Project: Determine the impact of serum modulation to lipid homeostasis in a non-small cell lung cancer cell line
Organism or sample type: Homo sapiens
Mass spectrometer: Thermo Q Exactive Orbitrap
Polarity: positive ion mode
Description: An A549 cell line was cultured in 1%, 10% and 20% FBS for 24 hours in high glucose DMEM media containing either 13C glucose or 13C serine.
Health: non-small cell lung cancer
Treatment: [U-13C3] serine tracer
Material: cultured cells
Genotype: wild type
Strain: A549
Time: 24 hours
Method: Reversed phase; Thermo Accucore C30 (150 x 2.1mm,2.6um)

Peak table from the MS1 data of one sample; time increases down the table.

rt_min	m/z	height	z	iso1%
18.24	268.263	8.8e4	-	-
18.25	886.631	6.3e5	1	56
18.25	762.483	3.8e5	-	-
18.25	703.213	2.3e5	-	-
18.25	1398.030	2.0e5	1	51
18.25	522.204	1.2e5	-	-
18.25	484.348	1.1e5	-	-
18.25	355.368	1.1e5	-	-
18.25	503.107	9.8e4	-	-
18.25	522.507	9.7e4	-	-
18.26	874.274	3.4e5	1	39
18.26	780.632	2.8e5	1	55
18.26	756.588	2.8e5	1	49
18.26	613.518	2.7e5	-	-
18.26	311.257	1.5e5	-	-
18.26	850.620	1.4e5	-	-
18.26	1036.260	1.4e5	-	-
18.26	591.534	1.1e5	-	-
18.26	285.242	1.0e5	-	-
18.26	588.352	9.2e4	-	-
18.27	556.493	6.6e5	1	45
18.27	484.282	6.4e5	1	25
18.27	364.260	5.6e5	1	21
18.27	892.302	2.5e5	-	-
18.27	1386.972	2.1e5	1	100
18.27	521.456	1.7e5	-	-
18.27	371.326	1.7e5	-	-
18.27	538.162	1.5e5	-	-
18.27	776.519	1.5e5	-	-
18.27	330.278	1.3e5	-	-
18.27	924.269	1.2e5	-	-
18.27	528.374	1.2e5	-	-
18.28	361.273	7.4e5	1	21
18.28	759.221	5.4e5	-	-
18.28	967.315	3.7e5	-	-
18.28	769.494	3.6e5	1	42
18.28	763.485	2.4e5	-	-
18.28	454.337	2.4e5	-	-
18.28	962.624	2.1e5	-	-
18.28	834.238	1.7e5	-	-
18.28	844.222	1.3e5	-	-
18.28	778.228	1.3e5	-	-
18.28	1100.275	1.2e5	-	-
18.28	611.530	1.2e5	-	-
18.28	778.525	1.1e5	-	-
18.28	531.407	1.1e5	-	-
18.28	253.274	1.0e5	-	-
18.28	292.132	9.8e4	-	-
18.28	468.389	8.9e4	-	-
18.29	848.613	6.7e5	-	-
18.29	814.611	2.5e5	-	-
18.29	722.617	2.2e5	-	-
18.29	380.241	1.5e5	-	-
18.29	781.575	1.5e5	-	-
18.29	240.232	9.2e4	-	-
18.30	966.316	3.7e5	-	-
18.30	279.158	2.7e5	-	-
18.30	266.283	1.9e5	-	-
18.30	749.516	1.7e5	-	-
18.30	1250.301	8.8e4	-	-
18.30	968.314	2.8e5	1	60
18.30	723.661	2.5e5	-	-
18.30	972.249	1.3e5	-	-
18.30	936.749	1.2e5	-	-
18.30	632.524	1.2e5	-	-
18.30	357.066	9.8e4	-	-
18.31	721.613	7.0e5	-	-
18.31	762.543	6.0e5	1	57
18.31	582.508	3.0e5	-	-
18.31	630.192	1.6e5	-	-
18.31	782.605	1.5e5	-	-
18.31	788.497	1.2e5	-	-
18.31	615.451	1.2e5	-	-
18.31	406.138	1.1e5	-	-
18.31	686.556	1.0e5	-	-
18.32	764.555	4.3e5	-	-
18.32	760.219	3.7e5	1	54
18.32	587.550	3.4e5	1	58
18.32	820.581	3.3e5	-	-
18.32	818.427	2.1e5	-	-
18.32	552.273	1.2e5	-	-
18.32	241.101	8.7e4	-	-
18.33	858.596	6.0e5	1	48
18.33	940.680	4.9e5	1	59
18.33	939.821	4.2e5	-	-
18.33	225.042	2.8e5	-	-
18.33	861.667	1.9e5	-	-
18.33	874.630	1.9e5	-	-
18.33	394.196	1.6e5	-	-
18.33	704.210	1.6e5	-	-
18.33	596.222	1.2e5	-	-
18.34	804.589	4.4e5	1	58
18.34	267.171	2.0e5	-	-
18.34	698.358	1.4e5	-	-
18.34	390.276	1.3e5	-	-
18.34	512.378	1.1e5	-	-
18.35	765.558	2.1e5	-	-
18.35	712.234	1.7e5	-	-
18.35	665.580	1.5e5	-	-
18.35	401.075	1.5e5	-	-
